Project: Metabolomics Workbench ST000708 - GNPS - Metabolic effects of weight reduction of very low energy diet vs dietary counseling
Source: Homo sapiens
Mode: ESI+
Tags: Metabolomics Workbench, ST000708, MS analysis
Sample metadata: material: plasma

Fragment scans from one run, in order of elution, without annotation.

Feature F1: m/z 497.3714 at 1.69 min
> 86.0979 5
> 104.1077 22
> 105.1109 8
> 124.9997 7
> 184.0731 100
> 185.0763 31
> 314.2772 6
> 420.2575 3
> 479.3321 56
> 495.7634 5

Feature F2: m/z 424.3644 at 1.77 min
> 85.1013 3
> 89.0605 5
> 133.0854 17
> 149.0261 19
> 151.1010 4
> 239.1432 22
> 239.1673 3
> 297.2024 4
> 304.2234 32
> 304.2588 4
> 323.2070 11
> 394.2467 4
> 407.2792 8
> 407.3414 100
> 424.3613 63

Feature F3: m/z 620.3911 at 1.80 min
> 104.1090 1
> 184.0726 23
> 321.2115 1
> 445.2130 1
> 504.2725 1
> 560.3032 2
> 561.2585 1
> 618.3961 1
> 620.3928 100

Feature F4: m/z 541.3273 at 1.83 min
> 86.0977 2
> 104.1082 11
> 162.9467 3
> 184.0752 5
> 189.1792 4
> 281.2496 8
> 319.1922 2
> 319.2143 2
> 321.2079 2
> 393.1633 5
> 437.1682 4
> 445.2061 6
> 457.1918 5
> 469.4007 3
> 470.4068 2
> 481.1424 3
> 481.1757 9
> 504.2751 2
> 504.3467 14
> 505.4248 23
> 506.4080 7
> 506.4346 5
> 511.7961 8
> 523.3757 2
> 523.4373 26
> 524.3411 5
> 524.4393 11
> 541.3289 100

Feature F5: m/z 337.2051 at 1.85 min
> 55.0555 6
> 84.0793 4
> 110.0352 5
> 136.9924 3
> 156.9780 17
> 165.0191 5
> 167.0396 5
> 170.9939 16
> 171.0041 9
> 185.0160 19
> 191.0039 7
> 194.9955 4
> 216.9462 10
> 225.0429 15
> 226.0524 6
> 236.1438 10
> 239.0587 6
> 254.1403 4
> 319.1907 100
> 320.2702 4
> 320.2935 28
> 320.3134 5

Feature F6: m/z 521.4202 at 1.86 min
> 81.0700 3
> 104.1140 4
> 184.0758 14
> 215.1801 3
> 217.1577 3
> 231.1764 9
> 243.2081 3
> 249.2180 3
> 279.2342 5
> 319.2009 7
> 341.2689 5
> 355.2617 8
> 391.3639 7
> 391.3821 3
> 393.3047 3
> 401.1967 82
> 405.3697 11
> 417.2952 5
> 440.3910 3
> 459.2491 7
> 461.1860 3
> 461.2084 23
> 461.2491 5
> 467.3848 28
> 485.3625 3
> 485.3939 11
> 503.4088 100
> 521.4197 95

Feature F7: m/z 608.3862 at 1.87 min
> 104.1069 3
> 124.9991 1
> 184.0723 32
> 185.0722 1
> 433.2127 1
> 445.2059 2
> 492.2755 4
> 496.3377 5
> 548.3074 9
> 548.3561 1
> 555.4327 2
> 573.4424 3
> 573.4675 2
> 591.4630 6
> 606.4927 1
> 608.3906 100

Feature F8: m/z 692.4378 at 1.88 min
> 104.1120 1
> 124.9993 1
> 146.9852 1
> 184.0719 17
> 185.0747 1
> 509.3860 2
> 532.3326 2
> 632.2917 2
> 632.3164 2
> 632.4157 6
> 632.4401 1
> 633.3231 6
> 633.3550 1
> 634.3876 3
> 634.4247 1
> 674.4100 5
> 674.4470 4
> 675.3091 3
> 692.4375 100

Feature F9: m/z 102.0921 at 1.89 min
> 60.0477 100
> 60.0833 7
> 102.0929 64

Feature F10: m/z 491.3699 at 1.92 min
> 183.0346 6
> 211.1304 26
> 229.0040 11
> 239.1591 4
> 403.3628 10
> 413.3439 4
> 431.3460 9
> 431.3700 2
> 435.1399 1
> 435.1731 4
> 491.3691 100

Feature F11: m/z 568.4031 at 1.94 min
> 184.0725 11
> 492.3457 5
> 510.3556 100
> 568.4022 16

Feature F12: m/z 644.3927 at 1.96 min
> 184.0736 5
> 347.0462 1
> 435.3847 2
> 461.3250 19
> 532.3323 2
> 532.3652 2
> 548.2980 1
> 584.2799 16
> 584.3110 2
> 584.3559 1
> 585.2889 2
> 585.3167 19
> 585.3588 1
> 606.2520 1
> 608.2415 1
> 608.2936 1
> 608.3347 3
> 626.3640 1
> 627.4454 3
> 642.3512 2
> 644.3937 100

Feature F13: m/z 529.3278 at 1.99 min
> 86.0977 1
> 104.1073 9
> 162.9463 3
> 184.0722 1
> 240.1033 1
> 242.9175 1
> 309.2097 1
> 316.9447 2
> 327.2900 4
> 376.0326 1
> 433.2043 2
> 433.2650 2
> 445.2000 6
> 469.3095 1
> 470.2823 2
> 488.3065 1
> 489.2136 1
> 489.2389 2
> 490.7899 2
> 492.2806 2
> 492.3475 17
> 493.3458 2
> 499.7923 4
> 527.6494 1
> 527.6700 1
> 529.3303 100

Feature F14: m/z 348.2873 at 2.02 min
> 57.0787 5
> 93.0763 8
> 95.0880 5
> 98.9859 68
> 113.0579 28
> 113.0695 5
> 174.9890 30
> 176.9890 36
> 233.1472 8
> 244.0154 12
> 252.9968 53
> 254.9937 12
> 267.2077 6
> 303.2279 16
> 313.2587 16
> 313.2752 17
> 330.9715 7
> 331.0038 100
> 331.2399 19
> 331.2656 9
> 331.2835 5

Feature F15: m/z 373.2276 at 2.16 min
> 184.0786 33
> 211.0983 5
> 245.2309 24
> 264.2542 14
> 283.2633 22
> 284.2669 100
> 284.2957 6
> 295.1987 97
> 295.2230 15
> 338.3172 3
> 355.1947 10
> 356.1037 16
> 356.1304 13

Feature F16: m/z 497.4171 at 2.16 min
> 104.1080 4
> 184.0727 13
> 185.0766 5
> 199.0212 5
> 377.1975 100
> 437.2087 17
> 437.2745 4
> 443.3902 8
> 461.3974 21
> 479.3362 10
> 495.7627 4
> 497.4103 6

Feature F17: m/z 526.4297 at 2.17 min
> 177.1137 6
> 184.0729 100
> 185.0762 54
> 186.0785 32
> 466.3152 9
> 509.4061 18
> 526.4253 39

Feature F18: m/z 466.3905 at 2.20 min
> 133.1024 3
> 145.0993 6
> 159.1137 11
> 195.1419 4
> 207.1717 6
> 247.2439 6
> 279.2476 3
> 312.3242 5
> 334.1997 7
> 351.3272 7
> 367.3392 9
> 387.3245 8
> 389.3451 30
> 395.3181 4
> 403.3357 4
> 403.3562 38
> 406.1939 6
> 413.3416 86
> 425.1367 6
> 431.3459 100
> 433.0893 6
> 448.3214 27
> 448.3799 4
> 449.1154 4
> 449.3632 58

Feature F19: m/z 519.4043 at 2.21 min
> 97.0988 1
> 193.1389 2
> 219.2358 1
> 239.1633 4
> 322.2370 2
> 331.3083 3
> 333.2810 6
> 369.2928 3
> 389.3458 2
> 395.2816 5
> 439.3551 4
> 459.2007 10
> 459.2219 2
> 460.2451 8
> 460.2857 2
> 460.3205 2
> 483.3924 10
> 501.3770 13
> 501.4092 8
> 517.7575 3
> 519.3989 100

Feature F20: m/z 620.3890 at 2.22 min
> 125.0003 1
> 184.0711 30
> 461.3431 1
> 479.3581 1
> 492.2354 1
> 560.2856 1
> 560.3642 2
> 620.3951 100

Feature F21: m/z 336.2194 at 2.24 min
> 295.1937 100
> 313.2031 9

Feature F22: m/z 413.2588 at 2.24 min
> 184.0688 7
> 295.1922 100
> 353.1468 11
> 353.1671 5
> 353.2280 11
> 353.2534 16
> 355.2145 5
> 355.2261 8
> 395.2903 8
> 413.2594 49

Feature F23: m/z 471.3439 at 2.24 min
> 184.0699 1
> 295.2047 2
> 310.1456 2
> 310.1697 34
> 310.1922 2
> 328.1714 3
> 351.1922 9
> 370.1849 4
> 370.2003 2
> 411.1583 3
> 411.2473 12
> 453.1839 2
> 471.3427 100

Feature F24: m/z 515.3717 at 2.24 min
> 247.1624 3
> 247.1804 4
> 263.1429 3
> 265.1663 9
> 265.1802 17
> 265.1960 3
> 273.1785 17
> 291.1979 14
> 293.2087 4
> 411.1832 9
> 455.1631 3
> 455.1842 3
> 455.2038 8
> 455.2354 3
> 462.4112 1
> 498.4161 7
> 515.3691 100

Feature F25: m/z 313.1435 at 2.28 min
> 91.0562 85
> 121.0296 6
> 149.0229 100
> 205.0878 32
> 239.0696 10
> 295.1909 23
> 313.1450 35

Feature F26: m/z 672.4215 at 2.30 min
> 184.0732 9
> 441.2572 1
> 489.3568 9
> 613.3443 13
> 655.4967 3
> 655.5206 1
> 670.2808 1
> 672.4211 100

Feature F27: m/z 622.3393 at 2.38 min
> 104.1076 5
> 184.0736 100
> 447.2177 5
> 459.2140 5
> 503.2450 6
> 506.2943 11
> 562.3202 16
> 622.3320 63

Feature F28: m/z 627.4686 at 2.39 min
> 104.1065 10
> 184.0732 3
> 222.0879 1
> 503.3244 1
> 504.3746 1
> 506.3815 1
> 523.3743 1
> 547.3417 1
> 592.4806 1
> 627.4691 100

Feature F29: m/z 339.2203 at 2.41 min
> 98.9741 3
> 114.9606 7
> 122.9711 9
> 127.0912 5
> 158.9958 5
> 321.2120 100
> 339.2186 27

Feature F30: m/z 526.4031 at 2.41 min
> 104.1072 25
> 105.1104 10
> 125.0018 7
> 184.0728 100
> 185.0760 40
> 186.0767 31
> 343.3146 5
> 506.3604 5
> 508.3657 90
> 524.7064 7

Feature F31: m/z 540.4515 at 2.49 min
> 89.0599 4
> 133.0850 5
> 177.1164 2
> 327.2002 4
> 329.2952 1
> 469.4111 4
> 479.1959 2
> 480.1923 8
> 487.4247 3
> 505.4276 17
> 522.3547 2
> 522.4402 3
> 523.4219 47
> 540.4460 100

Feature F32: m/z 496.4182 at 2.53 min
> 89.0600 7
> 104.1089 5
> 133.0859 5
> 177.1089 3
> 184.0736 23
> 283.1770 10
> 285.2775 2
> 461.3847 5
> 478.3281 4
> 478.3423 4
> 479.3969 70
> 479.4865 2
> 496.4217 100

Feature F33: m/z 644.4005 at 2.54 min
> 146.9800 7
> 146.9902 3
> 184.0772 8
> 461.3240 85
> 469.2762 5
> 503.3795 10
> 506.3597 4
> 585.2696 4
> 585.3162 100
> 585.3583 5
> 585.4301 4

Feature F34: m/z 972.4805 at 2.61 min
> 581.2431 16
> 637.3041 100
> 638.3030 10
> 654.3308 27
> 972.4814 19

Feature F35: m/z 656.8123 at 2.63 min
> 393.0783 3
> 525.1799 14
> 526.1865 6
> 527.1845 7
> 581.2403 40
> 582.2446 9
> 583.2515 31
> 584.2535 12
> 637.3083 100
> 638.3086 10
> 639.3109 93
> 640.3155 48
> 654.3375 15
> 656.8118 27

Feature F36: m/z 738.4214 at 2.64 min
> 102.0925 13
> 102.1283 28
> 525.1766 10
> 581.2440 37
> 637.3059 100
> 736.0604 4

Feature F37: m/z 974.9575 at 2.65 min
> 581.2455 14
> 637.3061 100
> 638.3116 13
> 639.3055 7
> 654.3340 16
> 659.2892 80
> 660.2914 7
> 974.9557 59

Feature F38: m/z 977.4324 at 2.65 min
> 659.2880 100
> 660.2922 7
> 977.4368 72

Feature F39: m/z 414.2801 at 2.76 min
> 86.0960 3
> 88.1127 3
> 124.9994 6
> 166.0607 2
> 184.0732 61
> 208.0990 2
> 313.2732 6
> 314.2067 2
> 332.2265 3
> 365.3029 2
> 367.2845 5
> 397.3036 2
> 397.3338 2
> 406.2543 2
> 414.2812 100

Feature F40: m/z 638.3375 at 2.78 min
> 337.0244 7
> 338.0256 3
> 393.0872 6
> 394.0910 5
> 470.1215 4
> 525.1801 9
> 526.1829 27
> 581.2420 13
> 582.2438 100

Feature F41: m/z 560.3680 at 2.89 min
> 104.1068 3
> 146.9860 1
> 355.3223 4
> 501.2991 35
> 524.4788 3
> 525.4698 2
> 542.4547 4
> 542.4863 1
> 560.3687 100

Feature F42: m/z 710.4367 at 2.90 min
> 527.3707 20
> 651.3618 43
> 710.4363 100

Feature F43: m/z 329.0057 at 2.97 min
> 98.9840 92
> 174.9893 49
> 176.9886 20
> 250.9993 35
> 252.9960 58
> 293.2240 3
> 312.3307 4
> 329.0051 100

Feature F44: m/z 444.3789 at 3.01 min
> 57.0727 5
> 59.0642 90
> 69.0724 5
> 95.0921 9
> 163.1469 6
> 176.1079 6
> 184.0716 58
> 185.1340 26
> 203.1417 12
> 309.2077 12
> 309.2359 19
> 310.2142 97
> 311.2912 100
> 311.3315 8
> 315.1751 28
> 323.2285 74
> 324.2284 86
> 324.2403 52
> 324.2675 4
> 345.3546 4
> 381.3723 72
> 383.9615 13
> 384.2593 61
> 409.3446 13
> 409.3732 4
> 414.2826 4
> 427.3051 23
> 427.3694 5

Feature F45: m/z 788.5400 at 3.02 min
> 184.0733 14
> 629.4613 1
> 647.4783 1
> 684.3432 1
> 729.4147 1
> 758.4759 1
> 770.4919 3
> 770.5308 12
> 770.5695 1
> 788.5413 100

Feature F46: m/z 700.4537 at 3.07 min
> 184.0722 14
> 517.3843 10
> 640.2228 2
> 640.3139 1
> 641.3693 5
> 641.3917 3
> 641.4160 2
> 659.2805 3
> 659.3098 1
> 698.2449 1
> 700.4526 100

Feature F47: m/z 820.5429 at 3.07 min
> 184.0730 12
> 184.0936 1
> 760.4290 1
> 761.4783 1
> 802.5416 26
> 817.8940 1
> 820.5405 100

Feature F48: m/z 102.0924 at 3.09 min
> 60.0480 100
> 60.0835 7
> 102.0938 62

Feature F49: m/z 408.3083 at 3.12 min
> 57.0700 3
> 149.0215 100
> 167.0285 35
> 184.0694 21
> 184.0833 23
> 195.1487 13
> 206.1549 3
> 221.1751 31
> 250.1663 11
> 250.1830 31
> 251.0730 14
> 266.1748 15
> 279.1556 19
> 307.2507 31
> 307.2577 8
> 325.2031 4
> 350.3042 17
> 362.3222 9
> 367.2689 9
> 391.1409 4
> 391.2785 44
> 391.2995 9
> 391.3167 13

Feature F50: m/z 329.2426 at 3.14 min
> 95.0866 1
> 98.9840 38
> 153.0616 1
> 174.9948 18
> 176.9884 11
> 183.0816 2
> 250.9988 17
> 252.9952 17
> 276.2162 1
> 312.1675 2
> 312.3224 2
> 329.2444 100

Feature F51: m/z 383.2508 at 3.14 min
> 323.2258 100
> 383.2532 30
